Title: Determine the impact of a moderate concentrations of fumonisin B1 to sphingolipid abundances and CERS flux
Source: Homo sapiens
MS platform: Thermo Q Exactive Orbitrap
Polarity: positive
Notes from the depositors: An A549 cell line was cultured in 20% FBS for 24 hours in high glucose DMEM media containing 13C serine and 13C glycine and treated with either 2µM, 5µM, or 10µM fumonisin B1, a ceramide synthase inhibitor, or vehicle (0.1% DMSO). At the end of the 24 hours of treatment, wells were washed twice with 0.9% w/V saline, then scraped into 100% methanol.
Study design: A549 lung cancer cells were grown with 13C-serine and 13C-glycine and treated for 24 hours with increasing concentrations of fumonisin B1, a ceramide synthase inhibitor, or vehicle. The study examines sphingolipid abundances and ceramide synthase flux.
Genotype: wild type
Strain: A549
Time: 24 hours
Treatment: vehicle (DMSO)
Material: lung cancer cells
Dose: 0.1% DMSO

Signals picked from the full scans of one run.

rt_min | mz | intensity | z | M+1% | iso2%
13.74 | 613.612 | 1.9e5 | - | - | -
13.74 | 825.619 | 1.7e5 | - | - | -
13.75 | 612.608 | 2.6e5 | - | - | -
13.75 | 615.618 | 2.2e5 | - | - | -
13.75 | 841.651 | 1.6e5 | - | - | -
13.76 | 619.616 | 1.2e6 | 1 | 50 | 12
13.76 | 879.742 | 5.5e5 | - | - | -
13.76 | 688.593 | 1.9e5 | - | - | -
13.76 | 802.633 | 1.3e6 | 1 | 68 | 108
13.76 | 661.614 | 4.1e5 | - | - | -
13.76 | 1274.195 | 4.1e5 | 1 | 77 | 36
13.76 | 824.615 | 3.4e5 | - | - | -
13.76 | 597.546 | 2.0e5 | - | - | -
13.76 | 780.709 | 1.7e5 | - | - | -
13.77 | 537.572 | 9.0e5 | 1 | 29 | -
13.77 | 624.572 | 7.9e5 | 1 | 47 | 12
13.77 | 679.431 | 2.1e5 | - | - | -
13.77 | 740.620 | 2.0e5 | 1 | 68 | -
13.77 | 1269.156 | 1.9e5 | 1 | 56 | -
13.77 | 1217.071 | 1.5e5 | - | - | -
13.78 | 341.305 | 1.4e6 | 1 | 20 | -
13.78 | 313.274 | 8.2e5 | 1 | 29 | -
13.79 | 662.617 | 2.1e5 | - | - | -
13.79 | 772.622 | 1.6e5 | - | - | -
13.80 | 635.502 | 3.4e5 | 1 | 46 | -
13.80 | 826.622 | 3.2e5 | 1 | 56 | -
13.80 | 613.462 | 1.6e5 | 1 | 47 | -
13.81 | 866.662 | 9.9e5 | 1 | 53 | -
13.81 | 892.740 | 6.2e5 | 1 | 60 | -
13.81 | 880.746 | 3.7e5 | - | - | -
13.81 | 937.806 | 2.5e5 | 1 | 37 | -
13.81 | 582.555 | 2.1e5 | - | - | -
13.81 | 874.668 | 2.1e5 | 1 | 57 | -
13.81 | 470.436 | 1.8e5 | - | - | -
13.81 | 811.642 | 1.8e5 | - | - | -
13.82 | 852.685 | 1.4e6 | 1 | 52 | 15
13.82 | 603.534 | 6.0e5 | - | - | -
13.82 | 563.541 | 5.3e5 | 1 | 45 | -
13.82 | 572.562 | 2.3e5 | 1 | 38 | -
13.83 | 581.552 | 4.3e5 | - | - | -
13.83 | 598.578 | 2.4e5 | 1 | 35 | -
13.83 | 688.634 | 1.6e5 | - | - | -
13.84 | 810.639 | 2.7e5 | - | - | -
13.85 | 828.649 | 1.2e6 | 1 | 71 | 108
13.85 | 1516.425 | 3.8e5 | 1 | 144 | -
13.85 | 850.631 | 3.7e5 | 1 | 56 | 78
13.86 | 1362.947 | 3.9e5 | 1 | 69 | 38
13.86 | 687.629 | 3.0e5 | - | - | -
13.86 | 1367.902 | 1.9e5 | 1 | 77 | 41
13.86 | 636.630 | 1.6e5 | 1 | 54 | -
13.87 | 690.604 | 2.3e5 | - | - | -
13.87 | 824.682 | 2.0e5 | - | - | -
13.87 | 606.620 | 1.8e5 | - | - | -
13.88 | 974.819 | 7.3e5 | - | - | -
13.88 | 882.841 | 1.8e5 | - | - | -
13.88 | 912.255 | 1.7e5 | - | - | -
13.88 | 669.544 | 1.7e5 | 1 | 44 | -
13.89 | 828.721 | 2.7e5 | - | - | -
13.89 | 822.675 | 1.2e6 | 1 | 58 | -
13.90 | 975.822 | 5.3e5 | - | - | -
13.90 | 367.321 | 2.6e5 | - | - | -
13.90 | 826.715 | 2.1e5 | 1 | 60 | -
13.91 | 850.703 | 2.7e5 | - | - | -
13.92 | 893.682 | 7.4e5 | 1 | 20 | -
13.92 | 873.706 | 3.5e5 | 1 | 20 | -
13.92 | 844.725 | 3.0e5 | - | - | -
13.93 | 623.562 | 1.8e5 | 1 | 49 | -
13.94 | 661.518 | 3.6e5 | - | - | -
13.94 | 945.734 | 2.3e5 | - | - | -
13.94 | 624.630 | 2.1e5 | 1 | 54 | -
13.94 | 887.790 | 1.6e5 | - | - | -
13.95 | 892.679 | 1.4e6 | - | - | -
13.95 | 339.290 | 6.5e5 | 1 | 21 | -
13.95 | 881.838 | 5.3e5 | - | - | -
13.95 | 942.757 | 4.1e5 | 1 | 82 | 36
13.95 | 626.637 | 2.7e5 | 1 | 46 | -
13.95 | 656.635 | 2.7e5 | 1 | 56 | 96
13.95 | 674.646 | 1.9e5 | 1 | 70 | -
13.95 | 950.637 | 1.5e5 | - | - | -
13.96 | 998.819 | 4.7e5 | 1 | 87 | -
13.96 | 522.562 | 3.1e5 | 1 | 44 | -
13.96 | 632.637 | 2.8e5 | 1 | 54 | -
13.96 | 946.736 | 1.8e5 | - | - | -
13.97 | 929.759 | 1.0e6 | - | - | -
13.97 | 841.705 | 3.9e5 | 1 | 39 | -
13.98 | 854.656 | 1.7e6 | 1 | 51 | 12
13.98 | 880.834 | 8.8e5 | - | - | -
13.99 | 852.650 | 1.0e6 | 1 | 67 | -
13.99 | 874.633 | 2.4e5 | 1 | 68 | -
14.00 | 876.638 | 4.0e5 | 1 | 49 | -
14.01 | 930.762 | 6.2e5 | 1 | 37 | -
14.01 | 711.630 | 2.4e5 | 1 | 38 | -
14.02 | 944.712 | 4.6e5 | - | - | -
14.02 | 848.691 | 2.2e5 | - | - | -
14.03 | 666.641 | 1.6e6 | 1 | 60 | -
14.03 | 688.622 | 1.3e6 | 1 | 69 | -
14.03 | 706.603 | 1.6e5 | 1 | 41 | -
14.03 | 878.704 | 6.6e5 | 1 | 65 | -
14.03 | 838.714 | 5.0e5 | 1 | 48 | 82
14.03 | 633.629 | 3.1e5 | - | - | -
